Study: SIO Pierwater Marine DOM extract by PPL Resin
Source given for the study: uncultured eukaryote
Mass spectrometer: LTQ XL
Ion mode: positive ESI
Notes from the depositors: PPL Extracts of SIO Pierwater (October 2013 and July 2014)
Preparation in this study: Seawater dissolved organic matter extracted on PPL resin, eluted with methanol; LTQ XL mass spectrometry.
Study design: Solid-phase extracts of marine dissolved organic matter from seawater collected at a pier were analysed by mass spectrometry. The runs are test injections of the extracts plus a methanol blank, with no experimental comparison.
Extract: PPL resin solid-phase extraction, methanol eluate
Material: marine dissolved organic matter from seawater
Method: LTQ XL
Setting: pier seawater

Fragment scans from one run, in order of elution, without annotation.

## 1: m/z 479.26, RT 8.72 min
m/z	Relative
461.4032	0.62
451.2377	0.06
449.3264	0.07
447.2664	1.00
443.4010	0.09
435.3875	0.37
433.2712	0.07
429.2960	0.05
421.2751	0.06
419.2094	0.35
417.2731	0.13
415.3178	0.04
405.3612	0.15
403.3124	0.09
393.3611	0.05
391.3035	0.11
377.3832	0.07
375.2828	0.07
359.3550	0.04
351.2783	0.05
347.3495	0.05
333.2477	0.05

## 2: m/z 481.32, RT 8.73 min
m/z	Relative
463.2781	0.61
453.3372	0.05
451.4757	0.07
450.1935	0.06
449.2145	1.00
445.2119	0.12
437.3677	0.30
435.3102	0.04
431.2790	0.05
423.3366	0.07
421.3771	0.34
419.2926	0.18
417.2711	0.04
407.2841	0.27
405.2779	0.08
393.3221	0.10
391.3788	0.04
377.3076	0.08
353.2822	0.07
349.2756	0.06

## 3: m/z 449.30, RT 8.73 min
m/z	Relative
432.2912	0.18
431.2837	0.68
421.3756	0.09
419.3630	0.07
418.3929	0.23
417.2725	1.00
413.3094	0.06
406.2777	0.06
405.2327	0.40
399.2428	0.08
391.3229	0.07
390.3258	0.06
389.2712	0.26
387.3690	0.12
385.2475	0.07
377.4155	0.05
376.2679	0.06
375.2874	0.15
373.3879	0.10
371.2957	0.05
361.3378	0.10
359.0833	0.07
345.3256	0.07
333.2746	0.04
305.1756	0.05

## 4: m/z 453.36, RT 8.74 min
m/z	Relative
436.4097	0.17
435.3562	1.00
424.9661	0.09
423.4311	0.06
422.3795	0.20
421.2500	0.99
418.3261	0.05
417.2905	0.06
410.4593	0.09
409.2761	0.26
403.2029	0.07
395.3285	0.09
394.3958	0.14
393.1696	0.43
391.3925	0.09
389.3748	0.05
379.2983	0.29
377.2960	0.07
373.2533	0.08
365.2973	0.11
351.2292	0.04
349.2436	0.08
340.3765	0.12
337.3054	0.05
335.1243	0.09
329.3714	0.04
325.3039	0.05
321.2254	0.08
311.3027	0.04
307.2786	0.09
228.2240	0.06
209.2487	0.09

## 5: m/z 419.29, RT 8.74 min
m/z	Relative
404.1942	0.07
402.2286	0.28
401.3236	0.57
392.2737	0.07
391.2198	0.10
388.2693	0.34
387.2583	1.00
383.3261	0.07
376.3527	0.06
375.3259	0.42
373.2297	0.14
369.1497	0.06
363.3259	0.04
361.2811	0.07
360.1600	0.12
359.1551	0.24
357.3745	0.15
355.2636	0.08
347.1395	0.05
346.2099	0.09
345.2424	0.15
343.3092	0.08
335.2885	0.04
334.3438	0.05
331.2858	0.15
330.3241	0.05
329.3533	0.05
319.2795	0.04
317.3580	0.07
315.2551	0.04
289.1458	0.04
287.2237	0.05
277.1916	0.04
272.2180	0.04

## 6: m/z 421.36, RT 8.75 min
m/z	Relative
404.2493	0.16
403.2462	0.72
393.3072	0.07
391.2299	0.05
390.2325	0.15
389.1802	1.00
385.1252	0.10
377.2616	0.26
376.4555	0.05
375.2430	0.11
371.2182	0.07
362.2766	0.07
361.2236	0.23
359.2861	0.10
357.1839	0.04
347.3200	0.10
345.2585	0.05
333.3417	0.08
321.2309	0.06
319.3006	0.05
317.2687	0.04
293.2883	0.05

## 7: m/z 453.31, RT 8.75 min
m/z	Relative
436.3354	0.07
435.3570	1.00
425.3283	0.05
422.3542	0.19
421.3258	0.71
417.2967	0.07
410.2342	0.05
409.3194	0.22
408.3866	0.04
407.4209	0.06
394.2541	0.06
393.2280	0.27
391.3749	0.10
389.3498	0.05
379.2132	0.20
377.1617	0.05
365.1962	0.07
353.2522	0.05
351.2723	0.08
349.2636	0.04
347.0802	0.05
341.3590	0.05
335.3321	0.05
325.2124	0.04
323.3332	0.04
322.3228	0.13

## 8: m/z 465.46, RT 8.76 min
m/z	Relative
448.2681	0.06
447.2885	0.67
437.3035	0.07
435.3887	0.06
434.3751	0.06
433.2563	1.00
429.3268	0.09
421.2625	0.30
419.2204	0.08
407.2467	0.06
406.2643	0.04
405.1963	0.35
403.3480	0.16
401.3528	0.05
391.2814	0.23
389.2777	0.09
377.2628	0.09
363.2840	0.06
361.3027	0.06
347.2850	0.06
337.2576	0.09
333.1722	0.04
319.3243	0.04

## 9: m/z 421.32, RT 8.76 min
m/z	Relative
404.2358	0.21
403.2150	0.78
393.2336	0.09
392.2834	0.05
391.2399	0.08
390.3464	0.20
389.2384	1.00
386.0868	0.06
385.0410	0.07
378.3385	0.06
377.2366	0.28
375.3413	0.07
371.3287	0.05
363.4142	0.06
362.3245	0.09
361.2974	0.36
360.2506	0.04
359.2764	0.19
357.1473	0.05
349.2390	0.04
348.2559	0.06
347.2272	0.25
345.1243	0.08
334.2106	0.06
333.2926	0.13
317.3237	0.08
303.3272	0.05
293.2546	0.07
291.2505	0.05
275.2285	0.04
231.0904	0.04

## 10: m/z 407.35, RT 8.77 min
m/z	Relative
390.3540	0.23
389.2616	0.75
379.3357	0.06
377.3193	0.08
376.2689	0.20
375.2175	1.00
371.3862	0.06
364.3625	0.07
363.2961	0.24
361.2938	0.07
357.2610	0.05
348.2609	0.10
347.1607	0.27
345.2405	0.13
343.2924	0.07
334.2986	0.08
333.2494	0.13
331.3563	0.09
319.2765	0.08

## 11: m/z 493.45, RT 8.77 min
m/z	Relative
476.3255	0.10
475.2734	0.63
463.4158	0.05
462.4021	0.13
461.2523	1.00
457.3545	0.07
449.2631	0.33
447.1935	0.05
443.2846	0.05
434.2875	0.05
433.2899	0.28
431.3447	0.14
419.2591	0.17
417.3823	0.05
407.2488	0.04
405.3033	0.10
391.3257	0.07
389.1148	0.08
365.1488	0.09
361.3204	0.06
347.1712	0.05

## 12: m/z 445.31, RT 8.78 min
m/z	Relative
429.3457	0.06
428.3709	0.30
427.2454	0.67
417.3416	0.13
415.3586	0.09
414.2299	0.35
413.2500	1.00
410.2956	0.06
409.2972	0.18
402.3864	0.12
401.1529	0.46
399.2571	0.08
396.4314	0.06
395.2330	0.05
388.3297	0.05
387.2555	0.08
386.2683	0.06
385.1745	0.35
383.3011	0.16
372.3185	0.11
371.2769	0.18
369.2497	0.08
358.1765	0.10
357.2521	0.10
353.3145	0.07
343.3030	0.05
341.3098	0.05
327.3158	0.06
315.3297	0.07
314.2690	0.06
313.2679	0.06
307.3550	0.04
301.1444	0.10
300.2690	0.05
297.0987	0.10
285.3336	0.05

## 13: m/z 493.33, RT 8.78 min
m/z	Relative
475.3150	0.54
465.3705	0.06
463.3207	0.05
461.2863	1.00
457.2608	0.07
449.2811	0.37
447.2773	0.04
443.2923	0.06
435.2624	0.05
433.2410	0.37
431.2639	0.17
419.3031	0.21
417.3704	0.07
405.2535	0.09
391.4256	0.04
387.2508	0.04
365.2741	0.05
361.2133	0.05
335.2739	0.07

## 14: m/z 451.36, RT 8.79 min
m/z	Relative
434.2889	0.14
433.2178	0.60
421.5131	0.05
420.3531	0.17
419.2046	1.00
408.3266	0.05
407.2432	0.26
405.2625	0.07
401.4425	0.05
392.3666	0.07
391.3020	0.39
389.3217	0.15
387.2214	0.05
379.2873	0.05
378.3495	0.05
377.3883	0.26
375.2674	0.08
363.1779	0.14
349.2161	0.04
347.3235	0.07
333.3616	0.05
321.2291	0.05
307.2952	0.04
277.1342	0.05

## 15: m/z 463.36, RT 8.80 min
m/z	Relative
446.3819	0.05
445.2518	0.64
435.2622	0.08
433.4286	0.07
432.4179	0.11
431.2534	1.00
427.2251	0.07
419.2857	0.43
417.3437	0.10
413.3303	0.05
405.2581	0.06
403.2281	0.31
401.3180	0.15
399.3053	0.06
389.2205	0.24
387.3476	0.09
375.2877	0.12
373.2173	0.05
361.2659	0.07
359.2682	0.04
357.2859	0.05
335.2170	0.04
333.2720	0.04
331.2646	0.06
319.2050	0.05
317.2834	0.05
303.2945	0.04

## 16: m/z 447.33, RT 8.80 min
m/z	Relative
430.3549	0.10
429.2258	0.77
419.3636	0.09
416.3639	0.12
415.2682	1.00
411.2901	0.06
404.4170	0.04
403.3286	0.42
402.6981	0.07
401.1662	0.08
389.3086	0.09
387.3089	0.29
385.2522	0.18
373.2905	0.15
371.1769	0.13
361.2465	0.04
359.2935	0.09
345.2899	0.07
343.1462	0.05
331.2601	0.05
301.2457	0.06
277.1102	0.05

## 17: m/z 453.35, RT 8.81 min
m/z	Relative
436.2945	0.09
435.3923	1.00
425.3975	0.04
422.2628	0.09
421.2644	0.56
417.3826	0.05
409.3358	0.12
403.3481	0.06
394.3110	0.04
393.2412	0.15
391.3922	0.06
379.2453	0.09
377.3103	0.05
365.3617	0.07
322.3199	0.15

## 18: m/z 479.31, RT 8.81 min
m/z	Relative
462.2925	0.07
461.2986	0.72
451.3604	0.06
449.3165	0.06
447.2739	1.00
443.3478	0.09
435.2569	0.37
433.2982	0.09
429.2615	0.06
419.2473	0.34
417.3397	0.17
415.2828	0.05
405.2481	0.23
403.3277	0.08
391.3581	0.13
389.3247	0.04
377.3429	0.09
375.2915	0.09
365.3407	0.04
363.2715	0.04
361.2267	0.04
359.1331	0.04
351.3658	0.07
347.0553	0.05

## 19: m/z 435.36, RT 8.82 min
m/z	Relative
419.3113	0.04
418.2702	0.58
417.2511	0.78
407.4398	0.13
406.3609	0.05
404.2377	0.49
403.2143	1.00
399.3083	0.07
392.2834	0.18
391.3019	0.52
389.4089	0.10
385.1053	0.07
377.3675	0.08
376.3623	0.22
375.2294	0.48
374.3647	0.07
373.3251	0.14
371.1320	0.09
363.1953	0.06
362.3038	0.10
361.3206	0.23
360.1736	0.07
359.2217	0.06
347.2399	0.15
333.2693	0.10
332.3371	0.05
331.2607	0.05
321.2095	0.05
319.1305	0.06
311.3535	0.05
293.1685	0.08
291.2042	0.05
289.3348	0.05
281.2726	0.05
279.1938	0.05
259.2436	0.05

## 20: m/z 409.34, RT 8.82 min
m/z	Relative
392.3273	0.24
391.2109	0.72
382.3737	0.05
381.4567	0.11
379.2634	0.07
378.3034	0.35
377.2126	1.00
373.1785	0.08
366.2342	0.06
365.2430	0.26
363.2977	0.07
359.2638	0.11
351.3010	0.05
350.2459	0.11
349.2318	0.29
347.3486	0.12
336.4133	0.06
335.2807	0.13
333.2858	0.06
321.3093	0.08
319.0939	0.06
303.1241	0.05
281.2667	0.05
263.1115	0.04

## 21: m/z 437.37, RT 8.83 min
m/z	Relative
420.2596	0.33
419.2150	0.73
409.3299	0.12
408.2043	0.04
407.3274	0.07
406.1953	0.42
405.2252	1.00
401.3925	0.08
394.2400	0.11
393.2819	0.31
392.3391	0.07
391.2256	0.04
387.2393	0.07
378.3800	0.12
377.2242	0.31
376.3725	0.11
375.2529	0.11
364.3297	0.08
363.1892	0.21
362.2789	0.05
361.2592	0.10
351.3760	0.04
349.2119	0.09
335.2987	0.05
333.3336	0.06
310.3483	0.04
309.2793	0.04
305.1942	0.06

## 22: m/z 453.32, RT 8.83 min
m/z	Relative
436.3272	0.07
435.3849	1.00
422.2518	0.09
421.2851	0.51
409.3335	0.09
393.2325	0.11
391.3197	0.05
379.2024	0.08
365.2525	0.05
322.3492	0.16

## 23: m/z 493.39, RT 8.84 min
m/z	Relative
476.3251	0.06
475.2469	0.60
465.3830	0.04
463.3876	0.05
461.2491	1.00
457.3061	0.09
455.3307	0.04
449.2209	0.38
447.3591	0.04
435.2800	0.05
433.2838	0.33
431.3816	0.17
429.3409	0.04
419.2772	0.19
417.2693	0.09
405.3324	0.09
391.3201	0.05
389.1372	0.06
365.3382	0.04
361.3169	0.05
335.2969	0.04

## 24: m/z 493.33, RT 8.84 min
m/z	Relative
476.3694	0.05
475.3343	0.57
463.2890	0.07
462.2773	0.05
461.2820	1.00
457.2372	0.06
449.2953	0.32
447.3623	0.06
443.2185	0.05
433.3589	0.28
431.3283	0.15
429.4073	0.05
419.3336	0.14
417.2164	0.08
405.3354	0.09
403.2573	0.06
391.2133	0.06
389.3049	0.05
365.3281	0.07
335.3513	0.04

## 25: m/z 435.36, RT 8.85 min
m/z	Relative
418.2147	0.35
417.2202	0.73
407.4011	0.11
405.4029	0.06
404.3137	0.37
403.2238	1.00
399.3030	0.08
392.3297	0.11
391.3690	0.22
390.3295	0.09
389.3583	0.08
385.4008	0.06
376.2505	0.10
375.3030	0.38
373.3466	0.09
371.3288	0.05
362.2941	0.05
361.3393	0.09
359.4203	0.06
357.2162	0.05
355.2184	0.05
347.2924	0.13
343.2652	0.06
341.3420	0.05
334.7244	0.04
331.0676	0.09
307.3659	0.08
303.1927	0.04
293.1765	0.09
291.1931	0.05
289.2933	0.05

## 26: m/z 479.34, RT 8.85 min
m/z	Relative
462.3332	0.13
461.2851	0.61
451.3365	0.05
449.3955	0.05
448.3603	0.16
447.2557	1.00
443.3668	0.06
436.3860	0.05
435.2726	0.28
433.3433	0.04
429.1937	0.05
420.3257	0.06
419.2804	0.23
417.2443	0.13
415.3468	0.04
406.3350	0.04
405.2368	0.12
403.4212	0.08
391.2223	0.08
377.3491	0.05
375.2957	0.06
351.3141	0.05
303.1778	0.04

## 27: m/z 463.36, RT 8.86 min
m/z	Relative
446.3567	0.06
445.2904	0.68
435.3383	0.07
433.3375	0.09
432.2155	0.04
431.2143	1.00
427.3832	0.07
419.2841	0.37
417.3395	0.08
413.2752	0.06
405.3274	0.04
403.2937	0.27
401.3277	0.13
389.2060	0.19
387.2946	0.08
377.2850	0.06
375.2984	0.11
361.2930	0.06
359.3280	0.06
335.2879	0.09
333.2903	0.04
331.2469	0.04

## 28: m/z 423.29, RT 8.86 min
m/z	Relative
406.2796	0.19
405.2590	0.50
395.1236	0.08
393.3794	0.05
392.2870	0.17
391.2017	1.00
387.2547	0.08
380.3062	0.05
379.3268	0.21
378.3882	0.05
377.2638	0.05
373.2887	0.07
365.2888	0.07
364.3172	0.10
363.2888	0.24
361.2676	0.12
359.2366	0.05
350.2924	0.05
349.1771	0.19
347.4224	0.06
337.1266	0.04
335.2208	0.09
330.9747	0.05
305.2850	0.04
293.1200	0.05
277.1863	0.06
249.1900	0.04

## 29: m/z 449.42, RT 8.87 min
m/z	Relative
449.4189	0.05
432.3230	0.23
431.2395	0.72
421.1962	0.07
420.2762	0.06
418.3239	0.39
417.2623	1.00
413.2991	0.07
406.2547	0.09
405.3726	0.20
404.4913	0.05
403.3292	0.06
399.1121	0.06
391.2325	0.05
390.3435	0.08
389.2385	0.39
388.3009	0.08
387.3517	0.11
385.0953	0.05
377.3192	0.05
376.3114	0.04
375.2807	0.24
374.2845	0.05
373.3283	0.05
361.2795	0.07
359.3089	0.06
357.3183	0.04
347.2115	0.06
345.3168	0.06
343.4265	0.05
321.3560	0.06
317.3350	0.06
305.1810	0.07
303.2448	0.05

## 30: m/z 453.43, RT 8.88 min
m/z	Relative
436.3305	0.09
435.3674	1.00
422.2458	0.06
421.2221	0.54
417.2091	0.05
409.2716	0.09
403.2729	0.05
393.2886	0.14
391.3329	0.05
379.2845	0.07
322.3435	0.16

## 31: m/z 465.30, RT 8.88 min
m/z	Relative
447.2616	0.70
437.3434	0.05
435.3461	0.08
433.2365	1.00
429.3756	0.09
421.3062	0.35
419.3531	0.07
415.3461	0.07
407.2974	0.05
405.2159	0.36
403.3993	0.16
391.3070	0.23
389.3056	0.06
377.2146	0.10
363.2320	0.06
361.2986	0.09
349.1428	0.05
337.3104	0.06
335.3211	0.05

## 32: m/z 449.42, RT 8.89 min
m/z	Relative
432.3033	0.29
431.3531	0.54
421.2260	0.13
419.2694	0.04
418.2394	0.36
417.2639	1.00
413.2845	0.06
412.3988	0.06
406.3567	0.08
405.3617	0.25
404.4232	0.08
403.2187	0.06
399.2733	0.07
391.3375	0.07
390.2424	0.14
389.2320	0.34
387.2745	0.11
376.2319	0.12
375.3165	0.20
373.3263	0.08
363.3068	0.06
362.2421	0.05
361.2848	0.04
348.3060	0.05
347.2020	0.10
337.2524	0.04
331.2699	0.04
321.3657	0.08
293.0406	0.05
277.2825	0.04

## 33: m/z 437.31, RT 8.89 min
m/z	Relative
420.2524	0.08
419.2143	0.62
409.3519	0.05
407.3429	0.06
406.2750	0.05
405.2005	1.00
401.3569	0.07
393.2856	0.25
391.2257	0.06
387.1305	0.07
377.2331	0.24
375.2298	0.12
373.2928	0.04
363.2615	0.13
361.2172	0.07
349.2514	0.10
335.2631	0.05
333.2445	0.06
309.2832	0.04

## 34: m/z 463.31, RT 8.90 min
m/z	Relative
446.3033	0.07
445.2898	0.74
435.3057	0.11
433.3140	0.12
431.2793	1.00
427.3531	0.05
419.2854	0.37
417.2887	0.07
413.2616	0.08
405.3226	0.05
403.3672	0.38
401.3886	0.17
399.2526	0.06
389.2637	0.16
387.2887	0.11
375.1745	0.13
373.4485	0.06
361.2468	0.05
359.4301	0.07
345.2050	0.06
333.1874	0.08
303.3021	0.04

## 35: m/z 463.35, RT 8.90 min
m/z	Relative
446.3006	0.06
445.2824	0.64
435.0883	0.07
433.3046	0.07
432.4200	0.05
431.2721	1.00
427.2970	0.09
419.3952	0.40
417.3596	0.05
404.4481	0.05
403.2310	0.28
401.3921	0.18
399.2381	0.04
389.2584	0.17
387.2730	0.10
377.2699	0.05
375.2279	0.07
359.1691	0.06
335.3066	0.05
331.2931	0.05
317.2168	0.06

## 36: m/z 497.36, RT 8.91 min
m/z	Relative
480.3375	0.11
479.2737	0.65
469.3003	0.08
467.3996	0.09
466.2610	0.09
465.2912	1.00
461.2868	0.13
453.1738	0.34
451.2950	0.09
447.2561	0.04
438.3808	0.05
437.2562	0.36
435.2805	0.08
433.1936	0.05
423.2714	0.20
421.3184	0.09
409.1700	0.06
405.3431	0.05
395.3866	0.06
393.3215	0.08
379.2076	0.05
369.3838	0.08

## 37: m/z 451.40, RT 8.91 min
m/z	Relative
434.2617	0.23
433.2827	0.45
423.3252	0.07
421.2115	0.06
420.2584	0.35
419.2758	1.00
415.1802	0.06
413.1820	0.04
408.2235	0.11
407.2972	0.22
405.2595	0.05
401.1184	0.05
392.4108	0.12
391.3332	0.36
390.2905	0.04
389.2340	0.11
387.1587	0.05
379.3497	0.04
378.2672	0.08
377.3009	0.17
375.2523	0.07
364.2872	0.05
363.2556	0.07
349.1461	0.05
348.1990	0.04
347.3218	0.08
337.2281	0.05
305.2997	0.06

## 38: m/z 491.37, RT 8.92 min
m/z	Relative
474.4250	0.09
473.3191	0.75
463.3390	0.09
461.3779	0.06
460.2768	0.07
459.2883	1.00
455.3571	0.10
447.2894	0.39
445.3649	0.06
441.3136	0.06
433.4050	0.04
431.3152	0.24
430.6862	0.05
429.3056	0.16
427.2671	0.04
417.2444	0.17
415.3981	0.08
405.3192	0.04
403.4018	0.11
387.3978	0.04
385.2822	0.04
363.2084	0.05
359.2712	0.06
345.2930	0.04

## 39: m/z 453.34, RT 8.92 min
m/z	Relative
436.2529	0.10
435.3733	1.00
425.3637	0.05
422.3876	0.16
421.2423	0.48
409.2174	0.09
394.3406	0.09
393.3335	0.14
391.2963	0.06
389.1522	0.04
380.2181	0.04
379.2802	0.10
365.2789	0.04
340.3909	0.04
322.3446	0.16

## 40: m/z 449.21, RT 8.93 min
m/z	Relative
432.3326	0.06
431.2751	0.90
430.3720	0.12
421.3451	0.14
419.3430	0.08
418.3196	0.09
417.2642	1.00
416.3711	0.11
413.2848	0.09
406.4757	0.06
405.3911	0.35
404.7373	0.14
403.2858	0.09
399.1994	0.09
391.3988	0.09
390.3288	0.07
389.3206	0.43
387.4372	0.21
386.6613	0.05
377.3615	0.07
376.2918	0.07
375.3015	0.25
373.2415	0.16
371.2610	0.06
363.4030	0.06
361.3785	0.09
359.2255	0.05
357.3499	0.06
347.2186	0.12
321.2909	0.08
319.2344	0.04
305.2847	0.04
301.1914	0.06
287.2638	0.05
261.1731	0.04
245.1328	0.04
